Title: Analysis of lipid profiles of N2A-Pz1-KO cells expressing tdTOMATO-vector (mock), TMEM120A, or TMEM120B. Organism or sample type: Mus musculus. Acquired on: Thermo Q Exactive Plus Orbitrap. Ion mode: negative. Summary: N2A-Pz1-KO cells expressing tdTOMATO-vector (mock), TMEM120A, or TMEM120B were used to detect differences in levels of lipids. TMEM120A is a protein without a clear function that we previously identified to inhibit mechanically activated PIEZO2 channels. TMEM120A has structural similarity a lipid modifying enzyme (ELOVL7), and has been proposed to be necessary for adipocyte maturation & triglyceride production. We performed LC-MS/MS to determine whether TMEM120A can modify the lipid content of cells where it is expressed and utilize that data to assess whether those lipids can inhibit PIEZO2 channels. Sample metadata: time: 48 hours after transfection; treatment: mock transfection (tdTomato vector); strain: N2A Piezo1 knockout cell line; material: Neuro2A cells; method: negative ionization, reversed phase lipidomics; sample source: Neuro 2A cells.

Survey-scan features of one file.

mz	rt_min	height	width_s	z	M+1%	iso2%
797.5502	13.69	1.2e5	5	-	-	-
257.2394	13.69	9.9e4	3	-	-	-
916.2883	13.69	7.9e4	4	-	-	-
1043.8482	13.69	7.3e4	4	-	-	-
271.2278	13.69	5.9e4	4	-	-	-
962.6143	13.69	5.5e4	4	-	-	-
226.0576	13.69	5.2e4	6	-	-	-
536.5044	13.70	3.2e5	10	-	-	-
536.4946	13.70	1.4e5	11	-	-	-
239.1289	13.70	1.2e5	30	-	-	-
703.5124	13.70	1.2e5	12	-	-	-
537.4977	13.70	8.5e4	4	-	-	-
1144.7606	13.70	8.0e4	6	-	-	-
817.8568	13.70	6.1e4	6	-	-	-
821.7806	13.70	6.1e4	2	-	-	-
232.9753	13.70	5.0e4	9	-	-	-
661.5562	13.71	3.1e5	8	1	48	-
213.1860	13.71	1.6e5	7	-	-	-
698.5145	13.71	1.3e5	8	-	-	-
389.2889	13.71	9.6e4	7	-	-	-
609.9021	13.71	8.7e4	21	-	-	-
439.3791	13.72	1.4e5	4	-	-	-
279.1628	13.72	6.2e4	3	-	-	-
816.6325	13.73	2.3e5	8	-	-	-
689.4970	13.73	2.0e5	3	-	-	-
776.5264	13.73	1.6e5	12	1	64	-
412.3876	13.73	1.4e5	3	-	-	-
702.5085	13.73	2.6e5	6	-	-	-
677.5526	13.73	2.5e5	9	1	60	-
325.3110	13.73	1.7e5	5	-	-	-
745.5577	13.73	1.5e5	6	-	-	-
1098.6250	13.73	1.1e5	6	-	-	-
343.2850	13.73	1.0e5	8	-	-	-
215.0923	13.73	5.8e4	5	-	-	-
233.1029	13.73	5.5e4	4	-	-	-
285.2710	13.74	2.7e5	12	-	-	-
974.0303	13.74	1.5e5	7	-	-	-
699.4800	13.74	1.1e5	13	-	-	-
211.0976	13.74	1.1e5	12	-	-	-
297.2434	13.74	1.0e5	21	-	-	-
233.0453	13.74	7.5e4	5	-	-	-
253.2173	13.75	2.7e5	3	-	-	-
961.1637	13.75	2.5e5	8	1	68	-
581.3716	13.75	1.9e5	5	2	71	-
537.5074	13.75	1.6e5	9	-	-	-
793.5500	13.75	8.6e4	3	-	-	-
243.1794	13.75	7.4e4	4	-	-	-
804.6326	13.75	6.6e4	3	-	-	-
791.6029	13.76	3.3e5	19	-	-	-
241.2173	13.76	3.1e5	24	-	-	-
817.5619	13.76	2.8e5	6	-	-	-
411.3842	13.76	2.5e5	13	-	-	-
796.5463	13.76	2.4e5	11	-	-	-
453.3948	13.76	2.4e5	13	-	-	-
819.0516	13.76	2.3e5	7	1	49	-
905.6705	13.76	2.2e5	7	-	-	-
770.5584	13.76	1.8e5	4	-	-	-
650.4036	13.76	1.4e5	7	-	-	-
780.5580	13.76	1.3e5	8	-	-	-
778.2985	13.76	1.3e5	12	-	-	-
256.2396	13.76	1.1e5	11	-	-	-
817.8433	13.76	1.0e5	8	-	-	-
881.6615	13.76	9.7e4	6	-	-	-
383.3529	13.76	8.3e4	18	-	-	-
961.0223	13.77	2.7e5	3	-	-	-
738.2815	13.77	1.6e5	5	-	-	-
974.1717	13.77	1.3e5	11	2	177	-
270.2519	13.77	1.2e5	6	-	-	-
519.3477	13.77	1.1e5	13	-	-	-
818.0551	13.77	9.5e4	6	-	-	-
250.1448	13.78	3.4e5	5	-	-	-
961.6661	13.78	2.0e5	8	-	-	-
893.6140	13.79	3.5e5	11	-	-	-
758.2910	13.79	1.9e5	10	-	-	-
877.6193	13.79	1.7e5	15	1	87	-
277.1445	13.79	9.9e4	3	-	-	-
903.6352	13.79	8.9e4	4	-	-	-
990.2672	13.79	3.0e5	9	-	-	-
961.5247	13.79	2.8e5	5	-	-	-
687.5348	13.79	2.4e5	7	-	-	-
848.6228	13.79	1.7e5	11	-	-	-
866.6510	13.79	1.1e5	4	-	-	-
263.1135	13.79	9.9e4	5	-	-	-
227.2017	13.80	3.5e5	27	-	-	-
698.2697	13.80	2.9e5	8	-	-	-
257.2397	13.80	2.0e5	10	-	-	-
663.5721	13.80	1.7e5	7	-	-	-
771.5607	13.80	1.4e5	12	-	-	-
712.5300	13.80	1.3e5	7	-	-	-
380.3614	13.80	9.1e4	6	-	-	-
798.5287	13.81	2.8e5	9	1	43	-
340.2030	13.82	2.6e5	17	-	-	-
798.3039	13.82	1.7e5	8	-	-	-
473.3998	13.82	1.6e5	10	-	-	-
803.6310	13.82	1.4e5	11	-	-	-
720.5365	13.82	1.1e5	7	-	-	-
279.1635	13.82	8.3e4	13	-	-	-
310.2751	13.83	2.4e5	13	-	-	-
594.3794	13.83	1.9e5	4	-	-	-
773.5358	13.83	1.5e5	7	-	-	-
597.4733	13.83	1.3e5	10	-	-	-
1042.8426	13.83	1.1e5	5	-	-	-
820.5647	13.84	2.8e5	8	-	-	-
770.5528	13.84	2.6e5	7	-	-	-
689.5334	13.84	2.2e5	7	-	-	-
830.6187	13.84	1.4e5	10	-	-	-
239.0926	13.84	7.8e4	6	-	-	-
764.5463	13.85	2.4e5	10	-	-	-
856.6102	13.85	2.3e5	15	1	65	-
822.3210	13.85	2.0e5	12	-	-	-
878.6306	13.85	1.7e5	16	1	77	64
293.1792	13.85	1.7e5	11	-	-	-
421.4049	13.85	1.4e5	12	-	-	-
207.0120	13.85	1.0e5	6	-	-	-
241.0197	13.85	9.3e4	9	-	-	-
217.0030	13.85	8.7e4	13	-	-	-
824.2940	13.85	7.7e4	3	-	-	-
840.6160	13.86	2.0e5	9	-	-	-
297.2797	13.86	1.8e5	11	-	-	-
279.2328	13.86	1.8e5	12	-	-	-
860.6036	13.87	3.6e5	12	-	-	-
764.5829	13.87	3.3e5	10	1	44	-
847.5857	13.87	2.9e5	10	1	54	-
610.5419	13.87	2.3e5	9	-	-	-
267.1437	13.87	1.5e5	15	-	-	-
817.6167	13.87	1.4e5	18	-	-	-
886.5558	13.87	1.3e5	7	-	-	-
723.4988	13.87	9.3e4	5	-	-	-
241.1445	13.87	9.2e4	9	-	-	-
847.3461	13.87	8.8e4	6	-	-	-
598.4969	13.87	7.2e4	4	-	-	-
872.5457	13.88	2.3e5	12	1	51	-
819.0592	13.88	1.9e5	9	-	-	-
298.1562	13.88	1.8e5	19	-	-	-
663.6292	13.88	1.6e5	10	-	-	-
991.2708	13.89	1.3e5	9	-	-	-
765.5487	13.89	1.2e5	10	-	-	-
509.4573	13.89	1.1e5	8	-	-	-
313.1645	13.89	9.4e4	19	-	-	-
767.2162	13.89	8.6e4	5	-	-	-
754.5557	13.89	7.9e4	7	-	-	-
834.6151	13.90	3.5e5	10	-	-	-
729.5450	13.90	2.1e5	11	-	-	-
732.5558	13.90	2.0e5	6	-	-	-
664.6325	13.90	1.3e5	7	-	-	-
841.6190	13.90	1.2e5	6	-	-	-
755.5600	13.90	1.1e5	6	-	-	-
467.4104	13.90	1.1e5	14	-	-	-
226.0576	13.90	7.8e4	5	-	-	-
582.5099	13.90	7.8e4	4	-	-	-
227.0924	13.90	6.8e4	4	-	-	-
598.5419	13.91	2.6e5	11	-	-	-
791.5646	13.91	2.5e5	7	-	-	-
417.2103	13.91	9.2e4	5	-	-	-
271.2278	13.91	8.4e4	12	-	-	-
762.5888	13.91	7.5e4	2	-	-	-
228.2049	13.91	6.4e4	4	-	-	-
860.6325	13.92	1.7e5	11	-	-	-
337.3111	13.92	1.0e5	4	-	-	-
775.5704	13.92	1.0e5	13	-	-	-
474.4032	13.92	7.4e4	5	-	-	-
389.2696	13.92	7.2e4	19	-	-	-
527.3950	13.92	6.8e4	7	-	-	-
733.5596	13.92	9.8e4	7	-	-	-
460.3300	13.92	9.0e4	6	-	-	-
791.2819	13.92	8.3e4	8	-	-	-
343.2854	13.92	6.9e4	4	-	-	-
831.6139	13.93	3.3e5	10	-	-	-
780.5723	13.93	3.0e5	10	1	75	-
571.4974	13.93	2.5e5	8	-	-	-
598.5162	13.93	1.9e5	11	-	-	-
861.6056	13.93	1.8e5	6	-	-	-
888.6246	13.93	1.6e5	10	-	-	-
1114.5241	13.93	1.2e5	3	-	-	-
611.5454	13.93	1.2e5	8	-	-	-
857.6313	13.93	1.1e5	9	-	-	-
725.5156	13.93	7.6e4	8	-	-	-
225.1496	13.93	7.5e4	4	-	-	-
738.5447	13.94	1.8e5	15	1	51	-
233.1547	13.94	1.3e5	348	-	-	-
465.3071	13.94	1.1e5	8	-	-	-
837.5519	13.94	9.9e4	7	-	-	-
473.2823	13.94	5.6e4	3	-	-	-
817.5593	13.95	2.4e5	8	-	-	-
982.3279	13.95	1.7e5	11	-	-	-
873.6357	13.95	1.1e5	8	-	-	-
327.1802	13.95	9.5e4	6	-	-	-
731.5777	13.95	9.4e4	7	-	-	-
945.6479	13.95	9.2e4	8	-	-	-
866.6511	13.95	7.6e4	5	-	-	-
243.1601	13.95	7.1e4	13	-	-	-
1164.7557	13.95	5.9e4	4	-	-	-
257.2396	13.96	9.3e4	4	-	-	-
309.2799	13.96	8.0e4	9	-	-	-
204.9403	13.96	7.0e4	30	-	-	-
816.6147	13.97	2.9e5	19	-	-	-
714.5454	13.97	1.7e5	10	-	-	-
904.2889	13.97	1.6e5	13	1	55	-
875.5643	13.97	1.1e5	7	-	-	-
623.0145	13.97	1.0e5	15	-	-	-
